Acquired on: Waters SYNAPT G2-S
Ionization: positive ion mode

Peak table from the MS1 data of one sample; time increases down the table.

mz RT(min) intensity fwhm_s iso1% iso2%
814.074 10.38 6.9e2 7 - -
710.475 10.38 6.8e2 6 - -
677.438 10.38 6.8e2 10 - -
567.742 10.38 6.6e2 6 90 -
765.497 10.38 5.9e2 6 - -
654.437 10.38 5.8e2 9 - -
781.009 10.38 5.3e2 17 - -
709.159 10.38 5.3e2 10 - -
714.449 10.38 5.1e2 10 - -
725.518 10.40 3.1e3 10 64 -
619.410 10.40 9.3e2 10 - -
719.485 10.40 8.8e2 7 - -
614.483 10.40 8.2e2 20 - -
666.452 10.40 7.8e2 14 - -
753.508 10.40 7.5e2 6 - -
716.461 10.40 6.8e2 8 - -
758.994 10.40 6.2e2 17 125 -
845.070 10.40 5.9e2 8 - -
658.509 10.40 5.8e2 10 - -
821.574 10.40 5.7e2 5 - -
649.093 10.40 5.1e2 8 - -
727.996 10.42 2.5e3 6 62 -
736.487 10.42 1.7e3 13 - -
735.981 10.42 1.1e3 10 - -
570.457 10.42 1.0e3 16 - -
694.994 10.42 9.4e2 5 - -
582.416 10.42 8.8e2 8 - -
634.413 10.42 7.8e2 5 - -
725.817 10.42 4.9e2 4 - -
776.495 10.42 4.0e2 8 - -
705.980 10.43 2.0e3 10 120 -
608.446 10.43 1.4e3 7 - -
730.489 10.43 1.2e3 13 - -
705.458 10.43 1.2e3 10 - -
610.922 10.43 1.2e3 9 - -
635.419 10.43 1.1e3 10 - -
647.772 10.43 1.0e3 7 - -
632.763 10.43 9.5e2 9 108 -
823.547 10.43 8.4e2 16 54 -
229.141 10.43 7.8e2 43 - -
